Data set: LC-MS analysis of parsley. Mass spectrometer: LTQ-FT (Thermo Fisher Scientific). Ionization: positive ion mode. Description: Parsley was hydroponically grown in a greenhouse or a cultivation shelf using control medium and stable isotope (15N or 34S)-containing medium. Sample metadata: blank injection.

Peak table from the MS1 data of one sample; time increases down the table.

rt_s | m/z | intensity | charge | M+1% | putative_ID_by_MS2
4405 | 1105.7706 | 2.6e4 | - | - |
4409 | 614.3334 | 5.5e4 | - | - |
4409 | 552.9028 | 5.0e4 | - | - |
4409 | 425.3127 | 1.7e4 | - | - |
4409 | 394.9332 | 1.7e4 | - | - |
4441 | 614.3507 | 1.7e4 | - | - |
4443 | 614.3660 | 1.7e4 | - | - |
4447 | 614.3275 | 1.8e4 | - | - |
4447 | 552.8969 | 1.7e4 | - | - |
4495 | 614.3309 | 1.7e4 | - | - |
4544 | 614.3622 | 1.7e4 | - | - |
4606 | 253.0858 | 3.5e4 | - | - |
4622 | 253.0858 | 3.0e4 | - | - |
4639 | 341.2504 | 1.8e4 | - | - |
4659 | 253.0857 | 2.6e4 | - | - |
4667 | 253.0857 | 2.5e4 | 1 | 23 |
4667 | 341.2504 | 2.0e4 | - | - |
4680 | 327.2713 | 1.9e4 | - | - |
4686 | 253.0858 | 2.4e4 | - | - |
4703 | 614.3365 | 1.9e4 | - | - |
4711 | 253.0858 | 2.2e4 | - | - |
4735 | 253.0858 | 2.1e4 | - | - |
4737 | 341.2505 | 2.1e4 | 1 | 19 |
4761 | 253.0857 | 2.0e4 | - | - |
4778 | 253.0858 | 1.9e4 | 1 | 24 |
4789 | 358.3677 | 2.5e4 | 1 | 27 |
4791 | 614.3148 | 2.0e4 | - | - |
4795 | 253.0857 | 1.8e4 | - | - |
4808 | 552.8867 | 1.7e4 | - | - |
4812 | 253.0858 | 1.8e4 | - | - |
4816 | 341.2505 | 2.3e4 | - | - |
4824 | 374.3627 | 3.5e4 | 1 | 24 |
4826 | 440.4096 | 2.5e4 | 1 | 29 |
4862 | 341.2505 | 2.5e4 | 1 | 24 |
4867 | 614.3129 | 1.8e4 | - | - |
4886 | 614.3318 | 1.7e4 | - | - |
4894 | 466.4252 | 1.7e4 | 1 | 42 |
4933 | 327.2713 | 2.9e4 | 1 | 16 |
4937 | 614.2851 | 1.7e4 | - | - |
4941 | 614.2972 | 1.8e4 | - | - |
4951 | 540.4256 | 2.1e4 | 1 | 30 |
4951 | 552.8724 | 1.6e4 | - | - |
4968 | 614.3129 | 1.8e4 | - | - |
4968 | 552.8832 | 1.6e4 | - | - |
4975 | 614.2969 | 1.6e4 | - | - |
4979 | 341.2505 | 3.1e4 | - | - |
4983 | 614.2759 | 1.6e4 | - | - |
4996 | 614.3070 | 1.8e4 | - | - |
5009 | 614.2959 | 1.8e4 | - | - |
5009 | 552.8680 | 1.7e4 | - | - |
5011 | 381.2429 | 2.0e4 | - | - |
5017 | 341.2505 | 3.0e4 | - | - |
5023 | 552.8859 | 1.6e4 | - | - |
5032 | 614.2877 | 1.9e4 | - | - |
5038 | 614.3307 | 1.7e4 | - | - |
5040 | 614.2985 | 1.8e4 | - | - |
5068 | 614.3164 | 1.9e4 | - | - |
5068 | 552.8915 | 1.7e4 | - | - |
5074 | 614.3099 | 1.9e4 | - | - |
5074 | 552.8830 | 1.7e4 | - | - |
5083 | 614.2866 | 1.8e4 | - | - |
5087 | 614.2988 | 1.8e4 | - | - |
5087 | 552.8705 | 1.7e4 | - | - |
5098 | 614.3166 | 1.6e4 | - | - |
5098 | 552.8812 | 1.6e4 | - | - |
5102 | 552.8731 | 1.7e4 | - | - |
5121 | 552.8879 | 1.6e4 | - | - |
5132 | 614.3034 | 1.9e4 | - | - |
5132 | 691.0903 | 1.6e4 | - | - |
5137 | 614.3271 | 2.0e4 | - | - |
5149 | 468.4409 | 6.2e4 | 1 | 31 |
5152 | 691.1069 | 1.6e4 | - | - |
5178 | 614.3249 | 1.9e4 | - | - |
5182 | 512.2725 | 1.6e4 | 1 | 25 |
5187 | 614.3163 | 1.9e4 | - | - |
5187 | 552.8864 | 1.6e4 | - | - |
5187 | 691.1032 | 1.6e4 | - | - |
5193 | 614.3047 | 1.6e4 | - | - |
5201 | 614.3330 | 1.7e4 | - | - |
5201 | 691.1161 | 1.6e4 | - | - |
5204 | 341.2505 | 2.0e4 | - | - |
5210 | 614.3262 | 2.0e4 | - | - |
5229 | 552.8623 | 1.7e4 | - | - |
5231 | 614.3042 | 1.6e4 | - | - |
5242 | 552.8918 | 1.6e4 | - | - |
5244 | 614.3145 | 1.8e4 | - | - |
5255 | 552.9008 | 1.7e4 | - | - |
5268 | 614.3184 | 2.1e4 | - | - |
5268 | 552.8876 | 1.9e4 | - | - |
5268 | 691.1054 | 1.7e4 | - | - |
5283 | 614.3027 | 1.7e4 | - | - |
5287 | 568.4571 | 4.8e4 | 1 | 35 |
5298 | 614.3332 | 1.9e4 | - | - |
5298 | 552.9010 | 1.7e4 | - | - |
5310 | 614.3233 | 1.9e4 | - | - |
5310 | 552.8913 | 1.8e4 | - | - |
5317 | 614.3401 | 2.1e4 | - | - |
5317 | 552.9072 | 1.7e4 | - | - |
5317 | 691.1286 | 1.6e4 | - | - |
5334 | 552.8850 | 1.7e4 | - | - |
5345 | 614.3231 | 1.8e4 | - | - |
5347 | 691.0883 | 1.7e4 | - | - |
5351 | 614.3276 | 1.6e4 | - | - |
5355 | 552.8735 | 1.8e4 | - | - |
5359 | 614.3146 | 2.1e4 | - | - |
5359 | 552.8862 | 1.8e4 | - | - |
5362 | 691.0982 | 1.8e4 | - | - |
5377 | 620.4367 | 1.6e4 | - | - |
5379 | 614.3242 | 2.0e4 | - | - |
5379 | 552.8912 | 1.7e4 | - | - |
5385 | 614.3318 | 1.9e4 | - | - |
5385 | 691.1211 | 1.7e4 | - | - |
5389 | 282.2790 | 3.0e4 | 1 | 19 |
5402 | 614.3146 | 1.8e4 | - | - |
5416 | 614.3044 | 1.8e4 | - | - |
5416 | 552.8747 | 1.8e4 | - | - |
5416 | 691.0860 | 1.7e4 | - | - |
5425 | 282.2790 | 2.3e4 | - | - |
5425 | 614.3411 | 1.9e4 | - | - |
5433 | 552.8921 | 1.9e4 | - | - |
5433 | 691.1090 | 1.9e4 | - | - |
5439 | 512.2725 | 2.0e4 | - | - |
5450 | 691.1272 | 1.7e4 | - | - |
5452 | 614.3386 | 2.2e4 | - | - |
5452 | 552.9056 | 1.8e4 | - | - |
5460 | 282.2790 | 5.0e4 | 1 | 20 |
5465 | 614.3108 | 2.0e4 | - | - |
5465 | 552.8770 | 1.8e4 | - | - |
5465 | 691.0932 | 1.7e4 | - | - |
5469 | 614.2966 | 2.0e4 | - | - |
5479 | 552.8824 | 1.8e4 | - | - |
5486 | 691.1077 | 1.8e4 | - | - |
5486 | 552.8894 | 1.8e4 | - | - |
5488 | 614.2971 | 1.7e4 | - | - |
5496 | 614.3189 | 2.1e4 | - | - |
5503 | 614.3287 | 2.2e4 | - | - |
5503 | 691.1184 | 1.8e4 | - | - |
5513 | 614.3084 | 1.8e4 | - | - |
5515 | 282.2790 | 4.7e4 | 1 | 21 |
5526 | 552.9158 | 1.7e4 | - | - |
5534 | 614.3130 | 2.3e4 | - | - |
5534 | 691.0982 | 2.0e4 | - | - |
5538 | 614.3412 | 2.0e4 | - | - |
5538 | 552.9090 | 1.8e4 | - | - |
5545 | 505.2220 | 2.9e4 | 1 | 39 |
5545 | 522.2485 | 2.2e4 | 1 | 30 |
5545 | 614.3124 | 2.2e4 | - | - |
5545 | 552.8831 | 1.9e4 | - | - |
5547 | 691.1031 | 1.8e4 | - | - |
5566 | 552.8908 | 2.0e4 | - | - |
5575 | 614.3301 | 2.2e4 | - | - |
5577 | 691.1267 | 1.8e4 | - | - |
5579 | 552.8976 | 1.8e4 | - | - |
5586 | 614.3125 | 2.1e4 | - | - |
5586 | 552.8832 | 1.8e4 | - | - |
5592 | 614.3456 | 2.0e4 | - | - |
5594 | 552.9112 | 1.8e4 | - | - |
5603 | 614.3078 | 2.2e4 | - | - |
5603 | 552.8780 | 2.0e4 | - | - |
5609 | 614.3226 | 2.1e4 | - | - |
5622 | 614.3363 | 2.4e4 | - | - |
5622 | 552.9039 | 2.1e4 | - | - |
5622 | 691.1255 | 1.9e4 | - | - |
5626 | 614.3260 | 2.6e4 | - | - |
5631 | 614.3483 | 1.9e4 | - | - |
5631 | 552.9147 | 1.7e4 | - | - |
5631 | 691.1397 | 1.6e4 | - | - |
5656 | 614.3749 | 1.8e4 | - | - |
5660 | 552.9219 | 1.9e4 | - | - |
5660 | 691.1502 | 1.8e4 | - | - |
5673 | 614.3640 | 2.1e4 | - | - |
5673 | 552.9294 | 1.8e4 | - | - |
5675 | 327.2713 | 6.5e4 | - | - |
5678 | 614.3534 | 2.1e4 | - | - |
5686 | 691.1219 | 1.9e4 | - | - |
5694 | 614.3235 | 2.5e4 | - | - |
5694 | 552.8927 | 2.1e4 | - | - |
5694 | 691.1112 | 2.0e4 | - | - |
5703 | 552.9020 | 2.0e4 | - | - |
5714 | 614.3525 | 2.6e4 | - | - |
5714 | 552.9159 | 2.3e4 | - | - |
5714 | 691.1438 | 2.1e4 | - | - |
5722 | 614.3332 | 2.5e4 | - | - |
5722 | 691.1220 | 2.1e4 | - | - |
5724 | 614.3476 | 2.5e4 | - | - |
5724 | 691.1416 | 2.1e4 | - | - |
5742 | 552.9229 | 2.0e4 | - | - |
5746 | 614.3245 | 2.5e4 | - | - |
5746 | 691.1116 | 2.1e4 | - | - |
5748 | 552.8890 | 1.6e4 | - | - |
5752 | 614.3575 | 2.3e4 | - | - |
5767 | 512.2729 | 4.7e4 | 1 | 22 |
5767 | 552.9326 | 2.7e4 | - | - |
5767 | 471.2458 | 1.8e4 | - | - |
5767 | 502.6671 | 1.8e4 | - | - |
5769 | 614.3423 | 2.6e4 | - | - |
5774 | 552.9183 | 2.4e4 | - | - |
5774 | 691.1478 | 2.3e4 | - | - |
5776 | 691.1177 | 1.8e4 | - | - |
5780 | 614.3164 | 2.5e4 | - | - |
5780 | 552.8869 | 2.2e4 | - | - |
5780 | 691.1085 | 1.9e4 | - | - |
5784 | 691.0996 | 2.2e4 | - | - |
5784 | 328.2747 | 1.6e4 | - | - |
5786 | 614.3350 | 2.4e4 | - | - |
5795 | 614.3415 | 2.6e4 | - | - |
5795 | 691.1324 | 2.2e4 | - | - |
5799 | 552.8975 | 2.3e4 | - | - |
5819 | 552.9039 | 2.4e4 | - | - |
5819 | 864.6264 | 2.3e4 | 1 | 44 |
5819 | 691.1209 | 2.1e4 | - | - |
5821 | 552.8768 | 1.8e4 | - | - |
5823 | 614.3318 | 2.7e4 | - | - |
5825 | 614.3218 | 2.3e4 | - | - |
5825 | 691.1070 | 1.9e4 | - | - |
5829 | 552.8734 | 2.0e4 | - | - |
5832 | 502.6247 | 1.7e4 | - | - |
5834 | 614.3128 | 2.8e4 | - | - |
5834 | 552.8830 | 2.6e4 | - | - |
5836 | 820.5996 | 3.1e4 | 1 | 43 |
5836 | 502.6190 | 1.7e4 | - | - |
5851 | 653.5356 | 2.3e4 | - | - |
5851 | 691.0996 | 2.0e4 | - | - |
5857 | 776.5735 | 3.2e4 | 1 | 46 |
5857 | 328.2746 | 1.9e4 | - | - |
5859 | 614.3210 | 2.3e4 | - | - |
5861 | 614.3024 | 2.0e4 | - | - |
5861 | 600.4683 | 1.8e4 | 1 | 36 |
5868 | 327.2713 | 8.5e4 | - | - |
5874 | 614.3257 | 2.5e4 | - | - |
5874 | 552.8922 | 2.2e4 | - | - |
5878 | 732.5470 | 3.9e4 | 1 | 38 |
5883 | 561.3974 | 1.9e4 | - | - |
5885 | 691.1123 | 2.1e4 | - | - |
5885 | 556.4421 | 1.9e4 | 1 | 32 |
5893 | 614.3426 | 2.3e4 | - | - |
5893 | 691.1290 | 1.8e4 | - | - |
5898 | 614.3577 | 2.2e4 | - | - |
5898 | 691.1506 | 2.0e4 | - | - |
5902 | 614.3490 | 2.9e4 | - | - |
5902 | 552.9188 | 2.5e4 | - | - |
5902 | 691.1426 | 2.3e4 | - | - |
5902 | 693.4761 | 1.7e4 | 1 | 33 |
5906 | 688.5208 | 4.5e4 | 1 | 36 |
5908 | 489.2272 | 8.5e4 | 1 | 29 |
5908 | 520.2695 | 2.6e4 | 1 | 39 |
5908 | 506.2537 | 2.5e4 | 1 | 32 |
5910 | 282.2791 | 2.9e4 | - | - |
5910 | 614.3235 | 2.8e4 | - | - |
5910 | 552.8913 | 2.6e4 | - | - |
5910 | 691.1047 | 2.0e4 | - | - |
5912 | 502.6293 | 1.7e4 | - | - |
5917 | 552.9063 | 2.4e4 | - | - |
5917 | 691.1264 | 2.3e4 | - | - |
5923 | 649.4502 | 2.4e4 | 1 | 31 |
5927 | 644.4948 | 4.6e4 | 1 | 34 |
5931 | 552.8973 | 2.6e4 | - | - |
5931 | 691.1135 | 2.5e4 | - | - |
5931 | 502.6363 | 1.8e4 | - | - |
5942 | 614.3264 | 3.0e4 | - | - |
5942 | 502.6302 | 1.8e4 | - | - |
5944 | 614.4841 | 1.9e4 | 1 | 31 |
5946 | 605.4238 | 1.9e4 | - | - |
5948 | 600.4684 | 3.7e4 | 1 | 33 |
5950 | 502.6397 | 1.9e4 | - | - |
5954 | 552.9016 | 2.9e4 | - | - |
5961 | 640.5606 | 2.0e4 | - | - |
5963 | 552.9157 | 2.5e4 | - | - |
5963 | 614.3660 | 1.9e4 | - | - |
5963 | 552.9312 | 1.6e4 | - | - |
5971 | 556.4421 | 2.9e4 | 1 | 29 |
5971 | 561.3975 | 2.0e4 | 1 | 45 |
5974 | 282.2791 | 5.7e4 | - | - |
5976 | 614.3521 | 2.8e4 | - | - |
5982 | 614.3302 | 2.3e4 | - | - |
5986 | 667.6070 | 4.2e4 | - | - |
5992 | 552.9172 | 2.4e4 | - | - |
5994 | 517.3713 | 2.3e4 | - | - |
5997 | 691.0897 | 2.3e4 | - | - |
5997 | 512.4159 | 2.1e4 | - | - |
6001 | 666.6035 | 1.1e5 | - | - |
6003 | 640.5694 | 3.5e4 | - | - |
6003 | 565.3709 | 2.1e4 | - | - |
6003 | 789.8495 | 1.6e4 | - | - |
6005 | 614.3476 | 4.0e4 | - | - |
6005 | 552.9140 | 3.6e4 | - | - |
6005 | 691.1325 | 3.3e4 | - | - |
6005 | 641.5727 | 2.5e4 | - | - |
6005 | 502.6504 | 2.2e4 | - | - |
6008 | 282.2791 | 8.3e4 | 1 | 15 |
6008 | 473.3450 | 4.3e4 | 1 | 27 |
6008 | 327.2714 | 4.0e4 | 1 | 8 |
6008 | 951.8427 | 3.9e4 | - | - |
6008 | 655.5512 | 1.9e4 | 1 | 22 |
6009 | 639.5567 | 7.0e4 | - | - |
6009 | 394.9273 | 2.3e4 | - | - |
6009 | 350.2665 | 1.9e4 | - | - |
6009 | 451.3631 | 1.9e4 | - | - |
6011 | 614.3250 | 5.8e4 | - | - |
6011 | 552.8931 | 5.1e4 | - | - |
6011 | 328.2846 | 5.1e4 | - | - | C19H38NO3+
6011 | 691.1119 | 4.5e4 | - | - |
6011 | 789.8362 | 3.1e4 | - | - |
6011 | 468.3897 | 3.0e4 | - | - |
6011 | 1105.7550 | 2.0e4 | - | - |
6011 | 921.4691 | 1.9e4 | - | - |
6011 | 368.5980 | 1.7e4 | - | - |
6011 | 425.3035 | 1.7e4 | - | - |
6013 | 496.4209 | 2.7e4 | - | - |
6013 | 878.6418 | 2.3e4 | 1 | 60 |
6013 | 546.5975 | 2.2e4 | 1 | 48 |
6013 | 368.6062 | 2.0e4 | - | - |
6016 | 432.2956 | 5.2e4 | - | - |
6016 | 253.0858 | 3.5e4 | 1 | 19 |
6016 | 502.6289 | 3.4e4 | - | - |
6016 | 552.8785 | 2.3e4 | - | - |
6016 | 460.7445 | 1.8e4 | - | - |
6016 | 502.6196 | 1.8e4 | - | - |
6018 | 552.8854 | 3.6e4 | - | - |
6020 | 407.3366 | 2.2e4 | - | - |
6022 | 614.3529 | 4.7e4 | - | - |
6022 | 552.9169 | 4.2e4 | - | - |
6022 | 691.1420 | 4.2e4 | - | - |
6022 | 614.4836 | 2.4e4 | - | - |
6022 | 429.3186 | 2.2e4 | - | - |
6022 | 438.3790 | 2.0e4 | - | - |
6022 | 424.3632 | 1.9e4 | - | - |
6024 | 614.3476 | 2.8e4 | - | - |
6024 | 452.3948 | 1.8e4 | - | - |
6026 | 253.0859 | 4.3e4 | - | - |
6026 | 614.3613 | 4.1e4 | - | - |
6026 | 502.6615 | 3.0e4 | - | - |
6026 | 702.5368 | 2.1e4 | - | - |
6028 | 834.6159 | 4.9e4 | 1 | 71 |
6028 | 552.9243 | 4.0e4 | - | - |
6030 | 363.3104 | 1.7e4 | - | - |
6032 | 502.6549 | 1.7e4 | - | - |
6034 | 518.4638 | 2.8e4 | - | - |
6036 | 790.5899 | 5.5e4 | 1 | 44 |
6036 | 502.6397 | 3.7e4 | - | - |
6036 | 658.5104 | 3.3e4 | 1 | 45 |
6036 | 450.5058 | 1.9e4 | - | - |
6036 | 862.6476 | 1.8e4 | - | - |
6038 | 552.8847 | 4.4e4 | - | - |
6038 | 614.3098 | 3.5e4 | - | - |
6038 | 691.0978 | 3.1e4 | - | - |
6040 | 344.3160 | 4.5e4 | 1 | 24 |
6042 | 614.3175 | 5.4e4 | - | - |
6042 | 691.1040 | 4.4e4 | - | - |
6042 | 789.8252 | 2.6e4 | - | - |
6042 | 921.4565 | 2.1e4 | - | - |
6042 | 1105.7337 | 2.0e4 | - | - |
6042 | 394.9206 | 1.9e4 | - | - |
6042 | 368.5934 | 1.7e4 | - | - |
6042 | 460.7390 | 1.7e4 | - | - |
6044 | 921.4789 | 1.8e4 | - | - |
6044 | 818.6220 | 1.7e4 | - | - |
6046 | 614.4842 | 5.2e4 | 1 | 36 |
6048 | 614.3314 | 5.8e4 | - | - |
6048 | 552.9006 | 5.1e4 | - | - |
6048 | 691.1196 | 4.8e4 | - | - |
6048 | 502.6412 | 3.0e4 | - | - |
6048 | 789.8494 | 3.0e4 | - | - |
6048 | 746.5630 | 2.5e4 | - | - |
6048 | 1105.7716 | 2.2e4 | - | - |
6048 | 425.3110 | 1.9e4 | - | - |
6050 | 552.9070 | 4.8e4 | - | - |
6050 | 584.4736 | 1.8e4 | - | - |
6054 | 336.3262 | 4.3e4 | 1 | 30 |
6054 | 598.4893 | 2.6e4 | 1 | 34 |
6054 | 575.4133 | 2.3e4 | - | - |
6054 | 427.3784 | 1.9e4 | - | - |
6054 | 702.5374 | 1.7e4 | - | - |
6056 | 570.4578 | 9.1e4 | 1 | 26 |
6056 | 614.3403 | 5.3e4 | - | - |
6056 | 691.1286 | 4.6e4 | - | - |
6056 | 502.6445 | 3.4e4 | - | - |
6056 | 1382.2102 | 2.5e4 | - | - |
6056 | 394.9365 | 2.1e4 | - | - |
6058 | 614.3500 | 5.2e4 | - | - |
6058 | 691.1423 | 4.7e4 | - | - |
6058 | 552.9154 | 4.4e4 | - | - |
6058 | 614.3617 | 3.1e4 | - | - |
6058 | 552.9254 | 2.7e4 | - | - |
6058 | 672.5265 | 2.6e4 | - | - |
6058 | 253.0859 | 2.5e4 | - | - |
6058 | 921.5031 | 1.9e4 | - | - |
6058 | 691.1569 | 1.9e4 | - | - |
6058 | 702.2138 | 1.7e4 | - | - |
6060 | 674.4634 | 5.8e4 | 1 | 44 |
6060 | 282.2791 | 2.6e4 | - | - |
6060 | 531.3869 | 2.2e4 | - | - |
6060 | 677.4815 | 1.7e4 | - | - |
6062 | 691.1009 | 3.4e4 | - | - |
6062 | 614.2972 | 1.7e4 | - | - |
6064 | 526.4317 | 9.6e4 | 1 | 30 |
6064 | 554.4631 | 4.2e4 | 1 | 27 |
6064 | 327.2714 | 2.9e4 | - | - |
6064 | 327.2013 | 2.1e4 | - | - |
6064 | 502.6296 | 1.9e4 | - | - |
